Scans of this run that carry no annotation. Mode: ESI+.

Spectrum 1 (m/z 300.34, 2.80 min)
92.01 7
111.89 7
131.10 6
140.14 9
146.99 8
180.98 12
189.18 7
209.15 9
233.91 6
240.98 8
255.52 6
259.16 7
263.72 6
271.10 7
292.27 7
298.07 6
298.09 6
300.28 100

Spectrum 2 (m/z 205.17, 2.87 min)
86.01 3
91.39 3
96.89 3
129.01 3
134.01 4
135.08 3
148.27 4
158.83 4
162.98 5
168.02 3
172.33 4
178.12 59
179.12 7
189.13 3
196.13 4
203.32 4
205.04 3
205.13 100

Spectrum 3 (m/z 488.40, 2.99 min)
140.97 3
165.02 3
199.12 3
199.99 3
261.15 3
264.49 3
277.99 3
318.58 3
412.29 4
413.26 13
460.30 3
470.29 10
471.30 3
478.28 3
485.28 4
485.78 4
488.30 100
488.37 5

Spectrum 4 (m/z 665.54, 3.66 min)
348.86 4
370.78 5
414.74 5
427.16 5
447.28 4
453.19 5
453.25 5
492.82 5
494.79 7
497.77 5
519.45 6
534.42 6
567.33 5
596.29 7
609.30 4
622.22 5
652.16 5
665.41 100

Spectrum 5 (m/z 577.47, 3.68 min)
155.01 7
226.95 6
259.06 6
279.09 6
309.91 6
362.99 7
368.69 6
375.80 7
381.34 7
391.95 6
398.61 7
419.21 7
441.93 6
469.33 6
480.79 6
501.86 6
507.77 7
577.35 100

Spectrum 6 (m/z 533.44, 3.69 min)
153.05 6
238.97 6
283.39 7
308.89 7
319.38 5
338.20 5
372.35 8
375.87 5
387.88 5
394.85 5
407.15 7
426.94 6
437.19 22
472.78 5
503.04 8
510.98 7
513.20 6
533.33 100

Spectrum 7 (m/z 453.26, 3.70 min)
178.92 4
197.12 4
224.91 5
273.11 4
285.59 5
315.89 5
321.43 4
321.61 5
323.23 4
343.98 5
349.89 5
357.16 5
372.90 5
373.89 4
383.89 4
392.89 4
450.24 5
453.17 100

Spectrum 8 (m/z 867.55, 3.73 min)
437.20 3
453.17 100
454.17 22
455.17 13
456.18 4
693.86 4

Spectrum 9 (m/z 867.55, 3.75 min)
437.19 4
453.17 100
453.24 4
454.17 30
455.17 11
456.17 6
786.73 3

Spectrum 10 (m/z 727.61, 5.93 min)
148.36 6
215.14 6
241.08 6
333.25 6
459.79 6
459.95 6
480.78 6
486.87 5
610.24 5
615.38 6
649.28 6
658.58 7
666.87 5
677.80 6
681.74 10
681.78 5
711.37 5
727.46 100

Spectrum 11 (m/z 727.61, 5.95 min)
177.11 2
473.50 3
476.81 3
477.77 2
543.82 3
573.86 3
600.78 3
611.25 2
616.73 2
656.95 2
669.70 3
674.87 2
679.23 2
725.08 2
725.50 2
727.31 3
727.46 100
727.58 3

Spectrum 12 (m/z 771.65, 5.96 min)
212.20 5
265.03 4
302.90 4
306.13 4
357.14 4
422.86 5
484.67 4
555.94 4
577.52 4
591.80 4
632.74 4
639.22 5
653.91 5
657.23 5
671.73 5
701.19 4
705.89 5
771.48 100

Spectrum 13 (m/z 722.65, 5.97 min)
105.41 46
177.11 47
269.96 50
364.10 44
452.89 46
480.28 44
490.74 41
498.43 57
509.84 39
526.78 43
584.77 47
617.76 51
628.71 43
630.77 48
659.73 44
675.84 40
722.35 40
722.50 100

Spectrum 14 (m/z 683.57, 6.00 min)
129.01 3
243.12 3
244.88 3
246.12 3
317.20 2
371.16 3
406.81 2
449.44 2
481.10 3
484.42 2
508.04 3
554.51 3
557.23 3
586.47 2
589.83 2
597.31 2
639.42 3
683.44 100

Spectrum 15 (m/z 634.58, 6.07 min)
151.02 34
247.20 31
256.96 30
271.15 29
287.15 31
291.23 27
354.95 31
362.93 33
494.80 31
509.86 27
553.29 43
566.88 29
568.95 29
576.67 29
588.80 33
615.00 29
631.32 29
634.45 100

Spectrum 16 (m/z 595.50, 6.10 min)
111.04 2
171.05 2
220.94 2
228.13 2
253.03 2
259.12 2
456.85 2
459.34 2
468.57 2
477.90 2
486.97 2
509.26 4
515.04 2
536.27 2
550.94 2
585.36 2
592.35 2
595.38 100

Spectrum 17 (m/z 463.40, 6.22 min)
124.89 6
135.10 8
215.02 7
313.84 7
321.14 8
324.90 7
325.92 5
338.15 6
364.95 7
377.20 12
388.85 6
391.87 6
395.96 8
403.11 6
461.13 6
461.85 6
463.00 7
463.30 100

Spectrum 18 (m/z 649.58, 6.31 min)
320.16 7
338.10 8
534.85 8
556.80 8
565.83 7
572.78 8
589.12 8
590.26 10
647.33 11
649.45 100

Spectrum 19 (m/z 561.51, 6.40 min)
101.55 9
136.95 7
193.14 8
218.91 9
221.13 8
282.90 8
288.92 12
294.21 7
313.22 9
370.88 8
400.85 8
421.84 8
422.88 8
493.29 8
537.92 9
559.23 9
561.39 100
561.60 8

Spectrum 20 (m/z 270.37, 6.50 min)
64.47 6
70.41 5
83.60 4
99.04 4
153.03 4
155.10 4
158.96 13
181.64 6
201.94 5
206.01 4
207.78 5
210.95 5
224.01 5
232.92 5
251.20 7
268.04 6
270.15 5
270.31 100

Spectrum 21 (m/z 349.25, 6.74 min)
63.11 8
109.06 8
121.12 8
163.92 8
202.91 10
235.03 7
238.19 8
247.17 7
280.19 8
281.91 10
293.41 11
312.50 8
312.93 11
325.05 8
329.99 7
333.16 10
349.17 100
349.25 13

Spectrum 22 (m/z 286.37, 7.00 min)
74.11 5
80.02 4
85.68 5
105.96 5
135.75 5
144.10 6
175.08 5
185.13 5
205.97 5
216.06 4
244.94 5
245.28 6
260.37 8
268.30 5
279.13 5
283.87 5
284.33 11
286.31 100

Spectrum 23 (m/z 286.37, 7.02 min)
55.17 6
62.39 5
75.85 5
124.06 5
130.47 6
144.89 5
168.03 5
194.01 5
220.93 11
241.05 6
242.19 5
242.86 5
243.90 6
269.31 5
270.92 6
284.33 13
286.31 100
286.37 6

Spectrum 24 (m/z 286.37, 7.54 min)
48.91 7
82.98 5
122.61 5
127.14 5
151.15 4
152.96 4
163.92 5
216.92 5
220.93 11
229.97 6
239.47 5
252.24 6
261.13 5
268.30 8
275.00 5
284.29 7
284.33 12
286.31 100

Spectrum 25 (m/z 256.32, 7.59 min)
62.14 6
67.48 6
136.40 7
143.99 8
158.95 7
161.90 6
172.97 6
179.96 6
188.09 6
189.85 6
206.09 8
213.93 9
214.92 6
215.95 6
231.64 7
237.18 6
245.50 6
256.26 100

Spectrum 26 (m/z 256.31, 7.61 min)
51.33 3
76.24 5
149.16 4
149.46 5
154.94 4
156.90 4
163.09 3
178.94 3
184.94 4
194.62 4
205.07 3
213.91 4
214.91 4
216.93 5
231.43 5
232.93 4
238.23 3
256.26 100

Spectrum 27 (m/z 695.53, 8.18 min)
172.00 9
225.12 9
226.95 19
288.92 14
310.92 9
353.27 10
378.34 11
383.22 9
414.83 9
560.88 15
561.85 10
563.25 10
625.79 9
628.41 10
657.41 9
670.73 11
692.49 14
695.39 100

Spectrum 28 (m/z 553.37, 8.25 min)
155.06 9
158.96 10
220.07 8
226.95 10
268.20 9
311.24 8
335.86 7
359.87 8
375.33 9
420.21 11
463.02 11
496.85 8
518.83 9
523.82 8
530.51 10
551.36 9
551.84 9
553.25 100

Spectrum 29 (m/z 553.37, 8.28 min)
125.13 6
151.02 6
226.95 17
288.92 6
290.16 7
367.95 6
371.82 6
399.68 7
405.23 7
422.26 12
523.24 6
533.17 8
537.79 7
550.65 6
551.50 6
551.83 6
553.25 100
553.47 6

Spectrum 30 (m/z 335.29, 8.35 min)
101.28 7
121.48 7
145.55 7
200.95 8
214.08 11
215.14 9
223.09 10
254.88 7
258.27 7
292.93 7
295.02 10
301.08 8
313.67 9
331.63 11
333.24 8
335.15 8
335.22 100
335.31 8

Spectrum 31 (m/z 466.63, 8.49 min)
78.14 4
242.28 4
243.29 4
282.89 4
284.89 4
322.85 4
342.39 4
342.84 4
348.94 4
357.96 4
360.81 4
384.06 5
395.84 4
430.76 5
466.32 11
466.53 100
466.61 8
466.82 5

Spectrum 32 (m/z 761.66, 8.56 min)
67.50 5
86.44 7
186.15 5
226.36 5
226.95 10
252.87 5
288.92 16
329.84 5
397.07 6
489.09 6
499.80 6
560.86 10
615.80 6
635.34 7
696.68 6
701.72 6
741.70 5
761.50 100

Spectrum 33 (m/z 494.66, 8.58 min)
133.10 8
220.93 7
226.95 10
239.03 7
242.29 8
271.31 8
288.92 21
289.93 7
355.41 7
356.92 9
362.92 7
373.53 7
424.91 9
441.02 7
451.01 7
461.31 10
494.31 7
494.56 100

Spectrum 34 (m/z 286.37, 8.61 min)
81.06 5
105.18 5
111.56 5
122.58 7
142.08 8
158.97 6
162.40 6
187.15 6
189.06 7
202.56 7
220.45 5
220.93 21
229.03 6
264.93 5
269.18 5
284.26 5
284.29 10
286.31 100

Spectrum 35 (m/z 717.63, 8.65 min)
249.15 11
356.82 9
374.88 9
448.92 10
455.79 8
486.72 9
538.77 9
543.37 9
578.78 10
592.04 8
626.71 8
634.27 9
654.43 8
700.37 11
715.36 8
717.33 10
717.47 100
717.56 11

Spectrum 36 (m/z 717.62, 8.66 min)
148.32 5
220.93 3
226.95 8
270.98 4
310.91 4
326.91 5
385.80 4
398.86 4
466.54 5
506.84 4
530.57 4
582.54 4
636.26 4
650.75 4
717.47 100
717.57 3

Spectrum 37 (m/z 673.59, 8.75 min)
175.96 5
200.95 5
215.14 4
220.93 5
225.63 5
226.95 4
227.12 5
319.19 5
362.92 4
372.19 4
473.84 4
559.76 4
589.80 7
609.13 4
648.69 6
671.45 5
671.92 6
673.45 100

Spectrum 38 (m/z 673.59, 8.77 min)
128.95 7
185.15 5
203.06 5
226.95 14
227.95 6
285.28 5
369.92 5
466.54 5
474.25 5
515.31 5
549.75 5
550.01 6
584.85 8
618.01 5
637.32 5
671.77 5
673.45 100
673.54 9

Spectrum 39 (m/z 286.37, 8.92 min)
109.22 6
170.93 6
173.76 4
194.59 5
220.93 8
221.86 5
227.67 5
235.20 5
244.13 6
247.89 5
268.30 7
276.63 6
283.23 5
284.25 5
284.29 41
286.11 6
286.21 6
286.31 100

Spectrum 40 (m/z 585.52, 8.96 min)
121.10 8
226.95 13
243.94 10
259.12 8
262.93 9
266.90 7
274.15 10
275.23 7
319.15 9
375.30 7
394.79 7
449.76 7
539.72 7
557.39 8
561.83 12
564.84 9
583.40 7
585.40 100

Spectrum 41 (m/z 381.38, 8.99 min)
55.80 4
91.30 5
109.10 7
190.90 3
192.81 4
210.56 3
223.04 4
226.95 3
251.88 5
290.04 4
310.66 4
313.21 4
316.87 4
361.94 4
378.79 4
379.29 4
381.25 4
381.30 100

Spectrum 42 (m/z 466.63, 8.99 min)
140.96 6
214.25 4
239.14 4
242.29 5
254.15 5
287.23 4
294.46 7
381.87 4
411.25 4
447.26 4
464.33 4
464.79 4
465.11 5
466.30 10
466.53 100
466.73 5

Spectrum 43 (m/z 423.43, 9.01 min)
113.05 4
124.12 4
158.96 4
263.12 6
288.93 12
295.20 6
308.91 6
331.22 5
341.27 4
341.29 4
381.30 4
421.18 4
423.34 100
423.46 5
423.77 4

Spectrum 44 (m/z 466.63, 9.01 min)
154.96 4
189.64 6
214.25 5
226.95 5
227.56 5
242.28 10
244.96 4
270.32 5
283.05 5
335.93 4
381.31 4
418.79 6
421.84 4
463.82 5
466.30 4
466.40 4
466.53 100
466.83 5

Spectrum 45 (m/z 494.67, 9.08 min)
226.95 13
242.28 3
270.31 3
279.89 4
288.93 3
290.92 4
313.09 3
318.51 3
381.29 24
382.30 5
383.10 3
426.75 3
438.69 5
476.29 4
480.32 3
492.53 4
492.76 3
494.56 100

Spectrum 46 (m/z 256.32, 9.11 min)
85.44 3
89.93 4
103.96 4
111.12 5
112.11 4
113.46 5
125.13 5
144.38 4
166.07 4
175.46 4
177.71 4
183.86 4
202.77 4
215.24 5
238.25 7
239.15 3
254.44 4
256.26 100

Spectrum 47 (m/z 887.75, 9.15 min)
158.96 7
475.22 9
504.41 8
521.26 13
531.24 33
532.23 9
548.23 10
549.25 32
550.25 19
559.24 18
591.26 100
592.26 32
608.26 15
609.27 57
610.27 20
871.55 12
885.56 9
887.57 96

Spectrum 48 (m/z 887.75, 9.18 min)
205.11 6
531.24 28
532.24 7
548.25 8
549.25 21
559.24 11
576.27 6
590.25 7
591.26 63
592.26 39
593.27 6
608.26 15
609.27 36
610.28 12
775.28 7
869.56 11
870.55 8
887.57 100

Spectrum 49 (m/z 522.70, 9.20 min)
121.10 7
165.06 7
203.10 7
242.15 8
245.95 7
304.90 9
320.87 7
341.23 7
345.23 7
376.93 7
385.89 9
388.84 10
434.82 6
520.58 24
522.60 100

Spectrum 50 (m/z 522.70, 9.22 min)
253.87 6
262.12 6
283.18 6
289.25 7
293.88 6
316.91 7
320.86 6
355.19 6
382.83 6
404.78 7
415.08 6
429.26 7
472.20 9
474.77 6
483.03 7
489.31 6
520.59 13
522.60 100

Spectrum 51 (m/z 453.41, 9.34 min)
245.10 6
275.06 7
288.92 9
336.31 7
385.18 10
410.98 6
411.21 7
412.87 6
414.26 9
424.92 9
435.81 7
453.17 7
453.27 6
453.31 100
453.52 15
453.80 6

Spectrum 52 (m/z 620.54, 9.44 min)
109.07 9
137.05 8
208.94 8
226.95 18
263.12 8
278.89 7
288.92 15
486.87 10
556.81 8
598.77 8
609.91 10
617.42 8
618.36 8
618.42 9
618.95 9
620.41 100
620.81 7
620.91 70

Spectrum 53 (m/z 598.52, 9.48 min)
162.90 6
188.08 7
226.95 14
242.92 7
292.23 8
324.22 6
379.25 6
398.89 6
414.28 6
478.76 6
495.37 6
518.79 6
534.82 6
595.92 7
596.90 7
598.26 7
598.39 100
598.89 79

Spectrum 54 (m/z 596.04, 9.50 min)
80.75 54
177.11 55
200.09 83
202.75 61
226.95 82
235.13 59
236.12 56
243.15 63
283.17 56
283.25 62
314.25 61
314.84 100
341.36 77
366.54 69
386.25 62
406.34 68
585.42 62
593.39 59

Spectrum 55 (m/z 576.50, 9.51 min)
188.61 11
220.93 12
226.95 11
306.89 14
347.25 9
352.84 12
437.76 13
482.76 11
483.77 10
511.11 9
514.78 12
565.91 9
573.39 10
573.48 9
573.90 10
576.38 100
576.50 15
576.89 43

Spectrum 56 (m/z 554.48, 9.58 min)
115.96 9
166.08 9
178.12 10
226.95 16
262.13 10
336.26 12
386.71 10
417.74 13
418.88 15
425.99 9
444.40 10
493.22 10
543.38 12
543.88 14
552.40 11
552.82 9
554.37 100
554.87 75

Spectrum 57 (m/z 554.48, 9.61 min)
70.94 6
158.90 7
158.96 8
177.11 7
273.14 7
313.29 6
342.19 6
389.17 6
418.85 6
480.73 7
543.37 6
551.89 7
552.38 7
552.46 8
552.63 6
554.37 100
554.45 7
554.87 37

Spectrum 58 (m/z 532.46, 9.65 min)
115.11 10
161.05 7
226.95 7
235.13 7
318.79 6
332.83 7
333.19 6
380.78 6
395.22 7
395.72 8
410.25 6
430.91 8
471.73 6
521.37 6
530.37 9
530.52 19
532.36 100
532.86 93

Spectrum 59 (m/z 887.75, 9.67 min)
531.24 10
532.24 8
533.25 5
548.24 9
549.24 7
559.23 13
560.23 7
577.24 4
590.24 5
591.26 53
592.26 27
593.26 5
608.26 7
609.27 21
610.27 9
869.55 9
870.56 5
887.57 100

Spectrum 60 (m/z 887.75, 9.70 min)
226.95 8
531.24 24
532.24 10
533.25 8
548.23 8
549.24 7
550.25 6
559.23 12
560.23 10
591.26 62
592.26 28
593.27 6
608.26 14
609.27 37
610.27 11
611.28 6
869.56 9
887.57 100

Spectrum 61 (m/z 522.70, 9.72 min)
69.19 8
110.67 9
154.08 7
167.06 8
252.87 9
339.91 10
433.74 10
434.02 8
455.36 8
474.84 7
477.80 7
479.73 9
484.21 9
488.31 8
490.44 7
519.34 14
519.59 8
522.60 100

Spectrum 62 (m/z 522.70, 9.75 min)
116.07 4
184.89 4
187.81 4
225.56 5
241.03 5
270.32 4
288.91 5
302.99 4
320.87 10
388.86 8
411.94 4
456.84 4
465.55 4
488.33 7
512.02 4
520.58 12
520.93 5
522.60 100

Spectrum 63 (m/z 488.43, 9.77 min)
210.11 7
232.14 9
301.22 7
320.87 7
351.20 7
351.70 7
352.21 7
354.20 7
362.92 13
409.18 8
424.91 7
441.29 8
464.32 8
477.33 9
477.85 7
480.51 8
488.33 100
488.51 7

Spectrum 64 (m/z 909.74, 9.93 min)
158.96 26
226.95 21
537.23 17
555.23 56
556.23 21
558.22 12
581.22 23
582.22 14
587.26 23
588.26 26
631.25 48
632.25 23
634.87 30
702.86 18
907.55 14
907.69 12
909.55 100
909.65 40

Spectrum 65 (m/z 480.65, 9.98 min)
177.11 10
214.26 8
250.83 7
253.06 8
304.98 8
309.25 7
311.24 9
341.00 7
418.30 7
432.88 7
436.48 8
436.81 7
443.28 8
462.34 13
477.31 13
478.31 27
478.52 10
480.55 100

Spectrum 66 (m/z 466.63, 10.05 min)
198.18 3
211.94 2
218.96 3
226.96 3
241.27 3
242.28 2
270.31 4
272.17 3
335.15 3
354.27 2
373.72 3
400.24 2
400.80 2
455.43 3
465.00 3
466.31 5
466.53 100
466.90 2

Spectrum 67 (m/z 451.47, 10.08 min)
49.57 6
96.09 7
99.04 10
207.08 8
210.11 11
210.97 9
216.92 6
226.94 8
298.80 7
323.23 8
398.92 7
413.26 49
414.27 11
421.92 7
451.18 8
451.23 9
451.37 100
451.45 8

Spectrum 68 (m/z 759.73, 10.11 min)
158.96 7
205.08 6
214.43 8
226.95 7
256.76 7
279.17 6
300.86 7
391.28 100
392.29 19
409.06 6
488.88 7
518.32 6
526.97 7
535.33 9
647.45 13
657.97 7
757.62 7
759.57 36

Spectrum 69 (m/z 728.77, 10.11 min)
158.97 6
226.95 8
252.87 9
274.15 7
364.87 9
391.28 100
392.28 30
393.27 9
394.29 7
411.11 8
477.39 6
510.85 6
524.82 8
527.84 7
592.81 8
711.58 6
713.96 6
728.45 8

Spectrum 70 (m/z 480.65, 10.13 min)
137.09 7
209.07 8
228.24 6
243.93 8
276.94 6
307.20 7
335.16 6
352.17 8
366.91 7
375.88 6
380.21 6
413.27 7
414.27 7
454.39 6
462.03 6
478.32 10
478.59 10
480.55 100

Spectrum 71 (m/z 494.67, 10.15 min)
119.00 2
136.06 2
136.12 2
148.12 2
158.96 3
158.98 2
226.95 11
239.92 2
242.28 3
270.31 2
288.92 4
362.92 2
442.82 2
476.21 2
484.12 3
492.55 3
494.56 100
494.64 3

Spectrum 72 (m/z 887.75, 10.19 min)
515.24 4
531.23 15
532.24 7
536.24 3
548.24 7
549.25 14
550.25 5
559.23 15
560.23 6
590.25 3
591.26 75
592.26 31
593.26 8
608.26 16
609.27 47
610.27 13
869.55 11
887.57 100

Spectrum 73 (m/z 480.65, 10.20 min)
208.94 6
254.30 8
256.30 6
257.31 7
258.29 7
389.44 7
396.10 7
413.26 5
414.28 7
418.14 6
451.78 6
478.32 7
480.32 6
480.38 7
480.55 100

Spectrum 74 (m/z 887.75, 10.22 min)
515.24 4
531.24 21
532.24 12
536.24 4
548.24 5
549.25 16
550.25 6
559.23 22
560.24 7
591.26 91
592.26 30
593.26 6
608.26 14
609.27 41
610.27 12
869.56 6
870.56 4
887.57 100

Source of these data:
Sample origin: Cyanobacteria
Acquired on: maXis
Preparation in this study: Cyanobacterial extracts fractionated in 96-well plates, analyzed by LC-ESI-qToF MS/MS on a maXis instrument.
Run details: method: LC-ESI-qToF MS/MS, maXis
Data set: Cyanobacteria
Accession: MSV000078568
